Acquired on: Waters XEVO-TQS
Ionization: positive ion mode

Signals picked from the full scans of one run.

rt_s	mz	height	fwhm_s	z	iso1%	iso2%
523	756.592	1.3e8	41	-	-	-
523	756.528	1.3e8	45	-	-	-
523	783.992	1.3e8	124	-	-	-
523	782.071	1.3e8	122	-	-	-
523	782.391	1.3e8	122	-	-	-
523	783.096	1.3e8	110	-	-	-
523	782.840	1.3e8	108	-	-	-
523	836.615	1.3e8	37	-	-	-
523	836.551	1.3e8	39	-	-	-
523	359.014	1.3e8	169	-	-	-
523	358.886	1.3e8	169	-	-	-
523	358.694	1.3e8	169	-	-	-
523	358.758	1.3e8	169	-	-	-
525	756.144	1.3e8	43	-	-	-
525	756.208	1.3e8	43	-	-	-
525	783.160	1.3e8	110	-	-	-
525	783.032	1.3e8	110	-	-	-
525	833.542	1.3e8	31	-	-	-
525	833.798	1.3e8	31	-	-	-
525	358.950	1.3e8	169	-	-	-
525	359.078	1.3e8	169	-	-	-
527	756.400	1.3e8	45	-	-	-
527	756.336	1.3e8	43	-	-	-
527	756.272	1.3e8	43	-	-	-
527	783.224	1.3e8	110	-	-	-
527	783.352	1.3e8	106	-	-	-
527	782.583	1.3e8	120	-	-	-
527	782.968	1.3e8	108	-	-	-
527	782.712	1.3e8	112	-	-	-
527	782.776	1.3e8	110	-	-	-
527	359.206	1.3e8	167	-	-	-
527	359.142	1.3e8	167	-	-	-
527	358.822	1.3e8	169	-	-	-
529	785.144	1.3e8	122	-	-	-
529	785.208	1.3e8	122	-	-	-
529	785.272	1.3e8	122	-	-	-
529	785.336	1.3e8	122	-	-	-
529	784.952	1.3e8	122	-	-	-
529	784.888	1.3e8	122	-	-	-
529	782.007	1.3e8	118	-	-	-
529	760.433	1.3e8	161	-	-	-
529	783.288	1.3e8	108	-	-	-
529	783.480	1.3e8	106	-	-	-
529	783.416	1.3e8	106	-	-	-
529	782.904	1.3e8	108	-	-	-
529	359.270	1.3e8	167	-	-	-
531	772.277	1.3e8	18	-	-	-
531	783.800	1.3e8	98	-	-	-
531	783.864	1.3e8	106	-	-	-
531	783.928	1.3e8	110	-	-	-
531	785.400	1.3e8	122	-	-	-
531	781.879	1.3e8	43	-	-	-
531	781.943	1.3e8	114	-	-	-
531	783.544	1.3e8	104	-	-	-
531	783.608	1.3e8	100	-	-	-
531	783.672	1.3e8	69	-	-	-
531	783.736	1.3e8	92	-	-	-
533	781.815	1.3e8	45	-	-	-
533	810.175	1.3e8	88	-	-	-
533	810.239	1.3e8	84	-	-	-
533	810.303	1.3e8	84	-	-	-
533	810.367	1.3e8	84	-	-	-
533	810.431	1.3e8	82	-	-	-
533	810.495	1.3e8	84	-	-	-
533	810.559	1.3e8	82	-	-	-
533	810.623	1.3e8	47	-	-	-
533	810.687	1.3e8	43	-	-	-
556	734.506	1.3e8	20	-	-	-
556	734.442	1.3e8	22	-	-	-
556	734.378	1.3e8	22	-	-	-
556	734.313	1.3e8	24	-	-	-
556	734.250	1.3e8	24	-	-	-
556	734.186	1.3e8	24	-	-	-
556	734.121	1.3e8	24	-	-	-
556	734.057	1.3e8	24	-	-	-
556	762.738	1.3e8	18	-	-	-
556	762.674	1.3e8	22	-	-	-
556	762.610	1.3e8	22	-	-	-
558	787.577	1.3e8	20	-	-	-
558	787.641	1.3e8	20	-	-	-
558	787.705	1.3e8	18	-	-	-
558	787.769	1.3e8	16	-	-	-
558	787.833	1.3e8	16	-	-	-
558	787.897	1.3e8	16	-	-	-
558	787.961	1.3e8	14	-	-	-
558	740.715	1.3e8	8	-	-	-
558	740.587	1.3e8	8	-	-	-
558	740.523	1.3e8	12	-	-	-
558	740.459	1.3e8	12	-	-	-
558	740.395	1.3e8	12	-	-	-
558	740.331	1.3e8	12	-	-	-
558	740.267	1.3e8	12	-	-	-
558	740.203	1.3e8	12	-	-	-
558	740.139	1.3e8	10	-	-	-
558	740.075	1.3e8	10	-	-	-
558	770.292	1.3e8	8	-	-	-
558	770.228	1.3e8	10	-	-	-
558	769.652	1.3e8	12	-	-	-
558	769.716	1.3e8	10	-	-	-
558	769.780	1.3e8	10	-	-	-
558	769.588	1.3e8	14	-	-	-
558	769.844	1.3e8	10	-	-	-
558	769.908	1.3e8	10	-	-	-
558	769.972	1.3e8	10	-	-	-
558	770.036	1.3e8	8	-	-	-
558	770.100	1.3e8	8	-	-	-
558	770.164	1.3e8	10	-	-	-
558	769.524	1.3e8	14	-	-	-
558	766.003	1.3e8	12	-	-	-
558	766.067	1.3e8	12	-	-	-
558	766.131	1.3e8	12	-	-	-
558	766.195	1.3e8	12	-	-	-
558	766.259	1.3e8	12	-	-	-
558	766.323	1.3e8	12	-	-	-
558	768.435	1.3e8	18	-	-	-
558	768.500	1.3e8	16	-	-	-
558	768.563	1.3e8	16	-	-	-
558	768.627	1.3e8	16	-	-	-
558	768.692	1.3e8	16	-	-	-
558	768.756	1.3e8	14	-	-	-
558	768.820	1.3e8	14	-	-	-
558	768.948	1.3e8	14	-	-	-
558	769.012	1.3e8	14	-	-	-
558	769.076	1.3e8	14	-	-	-
558	769.140	1.3e8	14	-	-	-
558	769.204	1.3e8	14	-	-	-
558	769.268	1.3e8	14	-	-	-
558	769.332	1.3e8	14	-	-	-
558	769.396	1.3e8	14	-	-	-
558	769.460	1.3e8	14	-	-	-
558	768.884	1.3e8	14	-	-	-
558	766.387	1.3e8	12	-	-	-
558	766.451	1.3e8	12	-	-	-
558	766.515	1.3e8	12	-	-	-
558	766.579	1.3e8	12	-	-	-
558	766.643	1.3e8	12	-	-	-
558	768.371	1.3e8	18	-	-	-
558	767.859	1.3e8	10	-	-	-
558	767.923	1.3e8	12	-	-	-
558	767.987	1.3e8	14	-	-	-
558	768.051	1.3e8	16	-	-	-
558	768.115	1.3e8	16	-	-	-
558	768.179	1.3e8	18	-	-	-
558	768.243	1.3e8	18	-	-	-
558	768.307	1.3e8	18	-	-	-
558	628.361	1.3e8	8	-	-	-
558	627.913	1.3e8	8	-	-	-
558	628.041	1.3e8	8	-	-	-
558	628.105	1.3e8	8	-	-	-
558	628.169	1.3e8	8	-	-	-
558	628.233	1.3e8	8	-	-	-
558	628.297	1.3e8	10	-	-	-
558	627.977	1.3e8	8	-	-	-
558	627.657	1.3e8	10	-	-	-
558	627.785	1.3e8	10	-	-	-
558	627.849	1.3e8	8	-	-	-
558	627.593	1.3e8	10	-	-	-
558	627.529	1.3e8	10	-	-	-
558	627.081	1.3e8	10	-	-	-
558	627.145	1.3e8	10	-	-	-
558	627.209	1.3e8	10	-	-	-
558	627.273	1.3e8	10	-	-	-
558	627.337	1.3e8	10	-	-	-
558	627.401	1.3e8	10	-	-	-
558	627.465	1.3e8	10	-	-	-
558	627.017	1.3e8	12	-	-	-
558	703.840	1.3e8	10	-	-	-
558	703.777	1.3e8	8	-	-	-
558	703.713	1.3e8	12	-	-	-
558	703.584	1.3e8	12	-	-	-
558	703.520	1.3e8	12	-	-	-
558	703.456	1.3e8	12	-	-	-
558	703.392	1.3e8	12	-	-	-
558	703.328	1.3e8	12	-	-	-
564	144.696	1.3e8	82	-	-	-
564	144.504	1.3e8	20	-	-	-
564	146.873	1.3e8	14	-	-	-
564	146.809	1.3e8	14	-	-	-
564	146.745	1.3e8	14	-	-	-
564	146.681	1.3e8	12	-	-	-
